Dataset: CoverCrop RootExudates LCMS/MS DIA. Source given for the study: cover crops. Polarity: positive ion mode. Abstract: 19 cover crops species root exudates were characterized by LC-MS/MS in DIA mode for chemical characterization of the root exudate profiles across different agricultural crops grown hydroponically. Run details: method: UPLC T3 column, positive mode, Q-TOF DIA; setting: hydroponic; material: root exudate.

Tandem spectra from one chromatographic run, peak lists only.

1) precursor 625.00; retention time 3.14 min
<mass_to_charge>305.1580 141.0665 112.1126 393.2478 306.1618 319.1371 321.1276 167.0847 223.1449 152.0683 394.2494 229.0876 261.1302 95.0604 89.0602</mass_to_charge>
<height>100 16 14 12 12 8 3 3 3 3 3 2 2 2 2</height>

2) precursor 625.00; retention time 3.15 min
<mass_to_charge>305.1578 141.0666 306.1603 112.1126 393.2481 167.0848 223.1448 321.1278 229.0875 319.1371 152.0676</mass_to_charge>
<height>100 13 10 9 9 3 3 2 2 2 2</height>

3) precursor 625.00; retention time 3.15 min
<mass_to_charge>305.1578 141.0665 306.1627 112.1126 393.2482 223.1450 167.0853 229.0877 95.0604 321.1266 152.0669</mass_to_charge>
<height>100 18 12 10 8 4 3 3 2 2 2</height>

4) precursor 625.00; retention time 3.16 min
<mass_to_charge>305.1583 141.0665 112.1126 393.2480 306.1621 223.1448 167.0854 95.0607 229.0875 152.0668 305.3350 211.0767 142.0692 394.2497 165.0701 321.1269 279.0945 307.1653 201.0482 91.0545 115.0549 83.0859</mass_to_charge>
<height>100 44 22 15 15 9 7 6 5 4 4 4 4 3 3 3 3 3 2 2 2 2</height>

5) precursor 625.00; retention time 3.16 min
<mass_to_charge>305.1579 141.0665 112.1126 393.2477 223.1448 306.1619 95.0608 167.0854 152.0678 229.0870 394.2509 142.0695 211.0771 320.2337 279.0943 165.0698 83.0859 115.0543 100.1129 371.2184 123.0551 201.0481</mass_to_charge>
<height>100 81 42 33 17 14 11 10 8 8 7 7 6 5 5 5 5 4 4 4 4 4</height>

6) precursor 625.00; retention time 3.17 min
<mass_to_charge>141.0663 393.2477 112.1124 305.1576 223.1450 394.2496 95.0606 320.2340 167.0847 371.2183 152.0680 306.1626 229.0867 279.0936 142.0696 211.0772 91.0548 201.0475 115.0549 83.0859 149.0241 84.9601</mass_to_charge>
<height>100 72 70 61 22 15 13 12 12 11 11 10 9 8 8 7 7 7 7 7 6 6</height>

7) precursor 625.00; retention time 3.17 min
<mass_to_charge>393.2479 112.1125 141.0664 305.1581 394.2503 223.1447 371.2182 320.2341 95.0607 279.0932 201.0476 167.0836 152.0692 149.0238 91.0548 115.0543 114.0926 276.2440 84.9596 229.0874 156.0785 83.0854</mass_to_charge>
<height>100 89 85 31 21 18 17 15 13 11 11 11 11 9 9 9 9 8 8 8 8 8</height>

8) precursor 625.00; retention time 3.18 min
<mass_to_charge>112.1127 393.2478 141.0664 394.2502 371.2182 223.1445 320.2337 305.1577 279.0939 91.0545 95.0602 149.0238 152.0690 114.0919 137.0710 201.0471 84.9600 83.0856 115.0543 100.1122 167.0846 156.0787</mass_to_charge>
<height>100 85 64 17 15 14 14 13 12 11 10 10 10 10 10 9 9 9 9 8 8 8</height>

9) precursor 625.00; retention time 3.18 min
<mass_to_charge>112.1125 393.2477 141.0665 223.1453 279.0941 371.2188 394.2495 91.0546 95.0606 201.0481 83.0864 137.0709 149.0242 179.0354 115.0543 114.0919 152.0697 84.9602 109.0758 320.2342 100.1118 120.0820</mass_to_charge>
<height>100 62 57 12 12 12 11 11 11 10 10 10 10 10 9 9 9 9 9 8 8 8</height>

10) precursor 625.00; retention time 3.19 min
<mass_to_charge>112.1126 141.0663 393.2473 279.0938 201.0480 137.0709 179.0347 223.1448 91.0543 83.0859 84.9600 149.0240 115.0546 95.0601 347.1682 100.1125 152.0700 283.2385 114.0912 109.0759 147.0467 363.1624</mass_to_charge>
<height>100 51 31 11 11 11 10 10 10 9 9 9 9 9 8 8 8 7 7 7 7 7</height>

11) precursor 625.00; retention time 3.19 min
<mass_to_charge>112.1127 141.0665 393.2476 279.0944 223.1451 83.0860 91.0546 100.1129 137.0706 115.0543 149.0238 95.0600 283.2377 179.0354 84.9602 201.0478 347.1678 113.1162 363.1626 152.0708 114.0923 131.0604</mass_to_charge>
<height>100 50 15 11 11 10 10 10 9 9 9 9 8 8 8 8 8 7 7 7 7 6</height>

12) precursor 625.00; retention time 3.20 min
<mass_to_charge>112.1126 141.0665 283.2390 100.1126 223.1449 393.2464 279.0950 149.0237 347.1667 425.1433 83.0857 137.0709 95.0605 84.9602 91.0543 201.0475 113.1159 140.1443 115.0548 172.1336 207.0680 114.0923</mass_to_charge>
<height>100 42 12 10 9 9 8 8 8 7 7 7 7 7 7 7 7 6 6 6 6 6</height>

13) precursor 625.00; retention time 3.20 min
<mass_to_charge>112.1126 141.0665 283.2389 149.0243 100.1125 425.1425 83.0857 140.1437 223.1457 279.0947 201.0475 172.1337 347.1680 95.0608 113.1160 137.0705 91.0549 109.0753 207.0663 115.0549 84.9603 152.0689</mass_to_charge>
<height>100 39 12 11 10 9 8 8 8 8 8 8 7 7 7 7 7 7 7 6 6 6</height>

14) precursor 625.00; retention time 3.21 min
<mass_to_charge>112.1125 141.0662 283.2389 149.0241 100.1125 137.0710 425.1423 207.0666 347.1691 223.1445 83.0862 279.0932 201.0485 172.1339 140.1437 328.1395 91.0545 113.1156 95.0605 109.0758 131.0608 84.9598</mass_to_charge>
<height>100 44 13 12 10 10 10 10 9 9 9 8 8 8 8 8 8 8 8 7 7 7</height>

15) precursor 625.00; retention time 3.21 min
<mass_to_charge>112.1126 141.0661 137.0710 149.0238 223.1446 347.1685 100.1129 109.0764 283.2385 279.0942 207.0666 328.1394 91.0546 95.0603 201.0477 425.1427 131.0602 114.0928 83.0856 115.0551 104.0713 84.9600</mass_to_charge>
<height>100 58 14 13 13 11 11 11 10 10 10 10 9 9 9 9 9 8 8 8 8 8</height>

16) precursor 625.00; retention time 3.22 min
<mass_to_charge>112.1126 141.0663 137.0714 109.0763 149.0243 131.0609 223.1449 347.1682 219.1494 95.0601 177.0559 91.0547 115.0547 380.2146 389.1779 207.0679 114.0926 100.1125 393.2458 279.0950 83.0865 84.9599</mass_to_charge>
<height>100 78 23 17 17 17 16 14 14 13 12 12 12 11 11 11 10 10 10 10 10 9</height>

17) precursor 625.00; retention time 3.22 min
<mass_to_charge>141.0663 112.1126 137.0710 131.0605 109.0760 177.0554 223.1444 347.1689 380.2157 219.1493 95.0607 149.0239 115.0550 91.0545 279.0945 169.0767 114.0924 389.1786 393.2466 152.0690 201.0484 84.9602</mass_to_charge>
<height>100 97 31 27 26 25 20 18 18 18 17 16 15 15 14 14 14 13 13 12 12 12</height>

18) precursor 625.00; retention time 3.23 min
<mass_to_charge>141.0663 112.1127 177.0556 137.0709 131.0605 223.1446 109.0756 114.0937 347.1672 380.2148 169.0767 95.0603 149.0242 219.1493 91.0546 501.1598 393.2472 145.0288 115.0542 389.1779 307.1775 279.0938</mass_to_charge>
<height>100 80 39 26 25 20 19 18 17 16 16 16 15 15 14 14 13 13 13 13 13 12</height>

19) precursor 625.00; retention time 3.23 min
<mass_to_charge>141.0663 112.1124 177.0555 114.0929 131.0602 223.1444 137.0713 501.1586 149.0246 169.0768 95.0605 347.1673 145.0285 393.2460 91.0545 204.9813 115.0542 274.1165 380.2153 109.0752 307.1758 279.0935</mass_to_charge>
<height>100 77 48 25 20 20 19 18 18 18 18 15 15 15 15 14 14 14 14 14 14 14</height>

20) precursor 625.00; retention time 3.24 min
<mass_to_charge>141.0663 112.1124 177.0555 114.0928 204.9812 385.9721 149.0239 357.0187 169.0766 501.1583 223.1444 274.1172 115.0546 131.0602 393.2463 95.0603 91.0544 347.1671 279.0946 145.0285 137.0701 389.1778</mass_to_charge>
<height>100 79 39 26 23 22 22 22 20 20 19 18 17 15 15 15 14 14 14 14 13 13</height>

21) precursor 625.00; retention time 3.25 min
<mass_to_charge>141.0662 112.1126 204.9812 177.0556 385.9724 357.0190 149.0240 114.0925 169.0764 501.1585 223.1446 274.1172 393.2463 115.0545 233.0809 389.1772 95.0601 91.0546 380.2149 347.1672 153.0671 279.0948</mass_to_charge>
<height>100 83 31 30 29 28 27 22 20 19 19 18 17 17 16 16 15 15 14 14 13 13</height>

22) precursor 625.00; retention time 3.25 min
<mass_to_charge>141.0664 112.1126 204.9815 357.0192 385.9726 149.0242 233.0802 169.0768 393.2468 223.1450 389.1783 115.0544 95.0609 380.2147 177.0555 515.1743 170.0745 153.0690 114.0922 91.0548 210.0773 152.0691</mass_to_charge>
<height>100 85 36 35 32 32 23 22 22 18 18 17 17 17 17 16 15 15 14 14 14 14</height>

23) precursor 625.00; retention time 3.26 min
<mass_to_charge>141.0662 112.1124 204.9811 385.9720 357.0188 149.0236 233.0799 393.2460 169.0770 223.1444 515.1738 95.0608 380.2148 389.1786 395.0954 115.0541 170.0746 91.0545 152.0692 210.0774 147.0450 279.0936</mass_to_charge>
<height>100 84 36 35 35 33 24 22 21 19 19 18 18 18 17 16 16 14 14 13 13 13</height>

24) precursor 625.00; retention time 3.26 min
<mass_to_charge>141.0662 112.1123 149.0236 204.9813 357.0188 385.9718 393.2464 223.1441 95.0603 169.0765 515.1746 233.0803 115.0546 395.0945 389.1781 380.2148 152.0691 377.1427 363.1623 167.0831 147.0447 229.0869</mass_to_charge>
<height>100 65 31 30 28 28 18 18 17 17 16 16 15 14 14 13 12 12 11 11 11 11</height>

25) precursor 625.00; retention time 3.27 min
<mass_to_charge>141.0663 112.1124 204.9813 149.0236 385.9719 357.0193 223.1445 95.0603 169.0763 393.2460 515.1749 115.0543 389.1786 142.0694 328.1398 380.2146 152.0681 363.1633 377.1436 395.0955 123.0551 233.0802</mass_to_charge>
<height>100 48 22 22 21 20 18 16 16 15 13 12 10 10 9 9 9 9 9 8 8 8</height>

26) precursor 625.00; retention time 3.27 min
<mass_to_charge>141.0662 112.1124 169.0766 223.1447 385.9724 95.0606 204.9811 149.0238 357.0190 393.2467 515.1749 115.0545 389.1790 142.0688 377.1432 363.1624 229.0865 91.0547 123.0553 152.0686 167.0841 147.0446</mass_to_charge>
<height>100 39 18 18 17 17 17 16 16 13 12 12 9 9 8 8 8 7 6 6 6 6</height>

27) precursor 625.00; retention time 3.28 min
<mass_to_charge>141.0663 112.1126 393.2463 169.0766 385.9725 223.1448 204.9811 357.0194 95.0607 515.1745 115.0547 149.0240 363.1633 142.0684 377.1432 229.0877 147.0450 389.1773 91.0545 167.0843 313.1177 254.0799</mass_to_charge>
<height>100 42 20 19 18 17 17 17 15 15 14 14 10 9 9 9 8 8 7 7 7 7</height>

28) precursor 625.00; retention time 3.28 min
<mass_to_charge>141.0663 112.1125 393.2476 515.1741 204.9812 169.0763 357.0193 385.9724 115.0542 149.0237 223.1444 363.1631 95.0605 229.0873 394.2474 377.1434 313.1176 147.0453 254.0803 166.0858 389.1775 91.0544</mass_to_charge>
<height>100 57 49 24 24 23 21 21 20 18 18 18 16 16 12 12 12 11 11 11 10 10</height>

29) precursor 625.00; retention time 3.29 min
<mass_to_charge>393.2477 112.1128 141.0665 515.1745 204.9818 229.0873 385.9730 357.0198 363.1634 149.0241 115.0548 167.0851 169.0766 394.2477 389.1779 211.0770 377.1438 166.0860 220.0961 147.0455 322.1654 223.1452</mass_to_charge>
<height>100 99 98 45 42 41 41 38 37 31 30 27 26 25 20 20 19 19 19 18 18 18</height>

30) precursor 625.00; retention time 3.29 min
<mass_to_charge>112.1124 393.2472 515.1749 141.0665 229.0866 204.9810 363.1622 385.9719 357.0187 149.0237 167.0851 115.0544 322.1653 211.0762 166.0849 389.1773 394.2479 220.0956 169.0765 348.1656 256.0984 377.1429</mass_to_charge>
<height>100 86 52 51 49 44 42 41 40 34 33 24 23 23 22 22 21 20 19 18 17 17</height>

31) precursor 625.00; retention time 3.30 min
<mass_to_charge>112.1125 393.2466 515.1741 363.1630 204.9810 229.0868 385.9724 357.0188 149.0237 167.0847 389.1779 141.0669 322.1656 211.0765 349.1827 220.0960 166.0850 115.0545 256.0977 147.0455 279.0941 91.0544</mass_to_charge>
<height>100 58 57 49 45 45 44 41 34 34 28 27 25 24 23 20 19 19 17 17 17 16</height>

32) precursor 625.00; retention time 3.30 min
<mass_to_charge>112.1124 515.1746 363.1629 385.9724 357.0190 204.9809 149.0235 349.1830 229.0864 167.0849 393.2466 389.1773 322.1651 211.0765 516.1783 220.0958 495.1497 377.1424 115.0550 279.0940 166.0850 91.0545</mass_to_charge>
<height>100 92 51 42 41 40 36 34 34 28 27 27 20 20 20 19 19 17 17 17 16 16</height>

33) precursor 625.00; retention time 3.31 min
<mass_to_charge>515.1747 112.1126 363.1625 349.1830 204.9815 385.9725 357.0188 149.0238 516.1779 495.1498 167.0845 229.0869 389.1782 220.0958 127.0974 377.1450 91.0550 211.0760 279.0933 115.0546 128.0648 603.3122</mass_to_charge>
<height>100 65 35 35 28 27 27 22 21 16 16 16 13 13 11 11 11 10 10 9 9 9</height>

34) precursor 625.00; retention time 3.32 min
<mass_to_charge>515.1744 112.1125 349.1837 363.1633 516.1781 204.9813 385.9723 357.0190 149.0237 127.0970 147.0453 220.0957 229.0862 167.0849 495.1493 91.0542 279.0942 115.0547 469.1700 180.1020 377.1433 100.1125</mass_to_charge>
<height>100 47 34 24 22 21 20 19 17 10 10 10 9 9 8 8 8 7 7 7 7 6</height>

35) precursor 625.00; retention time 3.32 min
<mass_to_charge>515.1737 112.1125 349.1836 363.1629 204.9813 385.9725 357.0190 516.1779 149.0237 127.0973 147.0446 220.0950 469.1693 229.0874 180.1021 167.0842 91.0544 279.0941 350.1876 100.1125 115.0543 289.1259</mass_to_charge>
<height>100 54 52 28 24 23 22 22 21 16 15 14 13 11 11 10 10 9 9 8 7 7</height>

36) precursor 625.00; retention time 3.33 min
<mass_to_charge>349.1836 515.1746 112.1124 363.1627 204.9812 385.9725 357.0192 149.0238 469.1686 220.0956 127.0979 180.1024 147.0452 516.1775 229.0865 167.0843 350.1859 91.0547 279.0942 81.0702 211.0770 309.1371</mass_to_charge>
<height>100 89 82 44 39 36 33 32 27 25 24 23 22 19 17 17 16 16 15 14 14 13</height>

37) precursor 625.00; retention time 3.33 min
<mass_to_charge>349.1837 112.1124 363.1628 515.1741 204.9812 357.0192 385.9724 149.0238 220.0956 469.1683 180.1022 350.1875 167.0849 229.0872 127.0979 147.0452 121.0367 91.0550 279.0951 81.0705 115.0547 211.0760</mass_to_charge>
<height>100 63 34 32 29 26 26 26 21 19 18 16 16 14 13 13 11 11 11 11 10 10</height>

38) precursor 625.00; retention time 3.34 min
<mass_to_charge>349.1841 112.1126 363.1635 204.9815 385.9725 149.0237 357.0192 350.1882 220.0957 167.0847 180.1024 229.0876 527.1752 515.1754 469.1685 91.0548 211.0757 115.0550 152.0652 139.0508 165.0701 365.1534</mass_to_charge>
<height>100 47 24 21 19 19 18 17 14 14 11 11 10 9 8 8 8 7 7 7 7 7</height>

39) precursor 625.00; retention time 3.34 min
<mass_to_charge>349.1838 112.1126 363.1630 350.1870 204.9819 149.0236 385.9726 357.0193 527.1753 167.0847 220.0955 229.0873 309.1373 180.1025 121.0330 279.0945 165.0698 152.0643 115.0544 211.0755 91.0545 168.0303</mass_to_charge>
<height>100 36 18 15 14 14 13 13 11 10 7 7 6 6 5 5 5 5 5 5 5 5</height>

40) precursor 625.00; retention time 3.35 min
<mass_to_charge>349.1839 112.1125 350.1874 363.1628 149.0240 204.9814 357.0197 385.9724 167.0849 527.1738 168.0302 91.0548 365.1561 289.1264 115.0546 309.1378 229.0860 152.0664 279.0944 207.0673 180.1022 391.1690</mass_to_charge>
<height>100 26 15 13 10 10 9 8 6 6 5 4 4 4 4 4 4 4 4 4 4 3</height>

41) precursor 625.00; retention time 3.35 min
<mass_to_charge>349.1838 112.1123 350.1876 363.1632 149.0238 385.9730 168.0296 357.0192 289.1271 204.9814 167.0832 365.1582 279.0945 91.0544 349.3732 115.0545 391.1729 229.0867 201.0488 305.1563 309.1366 377.1432</mass_to_charge>
<height>100 19 15 11 7 5 5 5 4 4 4 3 3 3 3 3 3 3 3 3 3 3</height>

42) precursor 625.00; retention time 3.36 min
<mass_to_charge>349.1842 112.1126 350.1879 363.1630 289.1270 149.0236 391.1753 279.0949 349.3734 91.0546 365.1574 115.0542 377.1448 168.0297 201.0475 152.1076 133.0866 167.0845 351.1888 229.0869 180.1024 204.9818</mass_to_charge>
<height>100 16 15 9 6 5 4 4 4 3 3 3 3 3 3 3 3 3 2 2 2 2</height>

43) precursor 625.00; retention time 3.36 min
<mass_to_charge>349.1839 350.1874 112.1125 363.1631 289.1266 391.1757 149.0238 349.3731 91.0546 279.0930 365.1577 377.1444 152.1073 115.0545 133.0860 351.1899 180.1020 201.0473 305.1581 243.0861 373.1667 84.9605</mass_to_charge>
<height>100 16 14 9 7 6 5 4 3 3 3 3 3 3 3 3 3 3 2 2 2 2</height>

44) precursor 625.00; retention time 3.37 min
<mass_to_charge>349.1841 350.1875 112.1128 363.1628 289.1268 391.1770 149.0239 152.1075 349.3733 128.0525 91.0546 279.0943 133.0859 377.1431 365.1570 180.1022 115.0543 126.0915 351.1890 305.1572 243.0867 201.0475</mass_to_charge>
<height>100 15 13 10 6 6 4 4 4 3 3 3 3 3 3 3 3 3 2 2 2 2</height>

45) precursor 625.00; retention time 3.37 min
<mass_to_charge>349.1838 350.1872 112.1125 363.1632 391.1759 289.1258 149.0240 349.3730 152.1075 91.0547 128.0530 115.0545 365.1563 377.1441 133.0861 279.0938 126.0917 351.1894 180.1021 305.1570 243.0866 201.0475</mass_to_charge>
<height>100 16 12 10 4 4 4 4 3 3 3 3 3 3 3 3 2 2 2 2 2 2</height>

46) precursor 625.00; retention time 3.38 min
<mass_to_charge>349.1841 350.1877 112.1127 363.1633 349.3733 149.0236 91.0549 365.1574 377.1438 115.0547 152.1076 279.0944 133.0868 126.0919 391.1775 180.1022 351.1898 305.1573 201.0469 89.0599 229.0868 128.0608</mass_to_charge>
<height>100 15 12 9 4 4 3 3 3 3 3 3 3 3 3 3 2 2 2 2 2 2</height>

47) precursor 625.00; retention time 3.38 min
<mass_to_charge>349.1844 350.1878 112.1127 363.1637 377.1445 349.3736 149.0240 115.0548 365.1593 152.1075 91.0546 133.0862 305.1578 126.0917 279.0959 351.1897 180.1028 229.0876 89.0602 84.9600 109.0668</mass_to_charge>
<height>100 16 12 9 4 4 3 3 3 3 3 3 2 2 2 2 2 2 2 2 2</height>

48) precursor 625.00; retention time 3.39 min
<mass_to_charge>349.1844 350.1880 112.1127 363.1633 377.1432 149.0243 349.3734 115.0547 305.1578 91.0550 133.0863 365.1573 229.0864 279.0951 319.1373 152.1075 128.0597 351.1894 126.0918 89.0603 201.0479 243.0870</mass_to_charge>
<height>100 16 12 11 7 4 4 3 3 3 3 3 3 3 3 3 3 3 2 2 2 2</height>

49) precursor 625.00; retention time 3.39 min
<mass_to_charge>349.1841 363.1631 350.1873 112.1126 377.1430 305.1574 149.0237 349.3732 365.1587 319.1360 128.0572 152.1075 115.0545 133.0861 91.0548 364.1678 351.1895 279.0938 201.0477 229.0866 180.1031 126.0922</mass_to_charge>
<height>100 16 15 11 9 4 4 4 3 3 3 3 3 3 3 3 2 2 2 2 2 2</height>

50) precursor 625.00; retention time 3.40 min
<mass_to_charge>349.1838 363.1631 350.1865 112.1125 377.1432 305.1577 149.0240 364.1666 365.1581 133.0856 89.0603 152.1080 180.1025 91.0549 319.1377 115.0545 351.1919 229.0866 279.0940 166.0863 243.0866 128.0622</mass_to_charge>
<height>100 25 14 12 8 7 5 4 4 3 3 3 3 3 3 3 3 2 2 2 2 2</height>

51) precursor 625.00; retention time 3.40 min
<mass_to_charge>349.1848 363.1633 350.1875 112.1125 305.1577 365.1585 149.0236 133.0863 377.1439 89.0604 152.1079 364.1664 180.1024 351.1909 91.0547 229.0874</mass_to_charge>
<height>100 19 13 9 5 4 4 4 4 3 3 3 3 2 2 2</height>

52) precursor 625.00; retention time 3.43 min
<mass_to_charge>349.1844 112.1127 350.1881 229.0868 126.0921 180.1026 243.0878 208.1710 109.0659 152.1079 394.2322 149.0240 167.0849 81.0704 211.0765 279.0955 91.0546 349.3738 377.1462 79.0547 115.0546 363.1642</mass_to_charge>
<height>100 18 15 9 7 6 6 6 5 5 5 5 4 4 4 4 4 3 3 3 3 3</height>

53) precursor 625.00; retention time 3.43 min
<mass_to_charge>349.1842 112.1126 229.0867 350.1875 243.0879 126.0922 394.2314 149.0242 211.0763 167.0844 377.1472 180.1026 109.0665 208.1704 322.1660 128.0636 81.0703 91.0544 207.0678 115.0546 279.0944 201.0480</mass_to_charge>
<height>100 47 31 15 14 13 12 12 12 12 11 11 10 9 9 8 8 8 8 8 7 7</height>

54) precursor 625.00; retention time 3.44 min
<mass_to_charge>112.1127 349.1840 229.0869 149.0241 394.2310 243.0885 211.0766 167.0847 377.1462 279.0956 322.1654 91.0548 180.1027 126.0918 201.0480 139.0741 84.9599 347.1223 207.0674 115.0546 128.0632 165.0704</mass_to_charge>
<height>100 69 60 26 25 24 23 23 20 18 17 17 17 16 15 15 15 15 14 14 14 14</height>

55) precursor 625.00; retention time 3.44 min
<mass_to_charge>112.1124 229.0870 394.2319 149.0240 349.1839 347.1227 167.0836 191.0817 211.0757 243.0877 279.0941 91.0545 207.0662 201.0472 180.1022 84.9603 377.1470 128.0640 139.0736 115.0546 322.1650 152.0662</mass_to_charge>
<height>100 43 27 26 24 23 20 18 18 16 16 16 15 14 14 14 14 14 13 13 13 12</height>

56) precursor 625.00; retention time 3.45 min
<mass_to_charge>112.1126 229.0867 347.1223 394.2313 149.0238 191.0819 207.0666 167.0840 91.0546 128.0644 279.0941 211.0771 102.0551 249.1967 201.0483 84.9603 433.2057 309.1318 409.2037 103.0548 139.0742 400.1610</mass_to_charge>
<height>100 30 29 28 27 26 19 18 16 15 15 14 14 14 14 14 13 13 12 12 12 12</height>

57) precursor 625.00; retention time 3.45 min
<mass_to_charge>112.1125 394.2316 347.1236 149.0240 191.0816 207.0661 229.0874 102.0554 279.0948 400.1615 201.0480 433.2047 91.0545 103.0554 167.0836 249.1972 84.9605 128.0669 176.0918 409.2047 148.0971 375.1283</mass_to_charge>
<height>100 33 30 30 26 20 19 19 17 17 16 16 16 15 15 15 15 15 14 14 14 13</height>

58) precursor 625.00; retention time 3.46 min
<mass_to_charge>112.1126 394.2311 149.0240 207.0664 347.1230 229.0873 102.0552 433.2038 167.0840 191.0822 249.1966 91.0547 279.0951 400.1610 180.1024 201.0482 128.0654 148.0981 84.9601 103.0547 391.1938 409.2049</mass_to_charge>
<height>100 42 32 23 22 21 21 20 20 20 19 19 18 17 17 17 17 16 16 16 15 15</height>

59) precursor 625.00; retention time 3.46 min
<mass_to_charge>112.1125 394.2309 149.0236 229.0867 433.2054 167.0838 207.0668 180.1021 91.0551 260.2010 211.0760 249.1970 279.0948 103.0545 201.0484 84.9601 506.3317 409.2045 128.0652 152.0665 102.0553 247.0999</mass_to_charge>
<height>100 51 34 30 27 26 24 24 22 22 20 20 19 19 18 18 18 18 17 17 17 16</height>

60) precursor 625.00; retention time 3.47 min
<mass_to_charge>112.1124 394.2311 149.0238 229.0871 180.1025 167.0841 433.2043 260.2015 207.0670 211.0763 91.0543 103.0548 279.0946 249.1961 201.0484 247.1003 391.1940 506.3323 152.0653 409.2046 375.1267 77.0391</mass_to_charge>
<height>100 56 38 34 33 31 28 28 25 25 24 21 21 20 20 20 19 19 19 19 18 18</height>
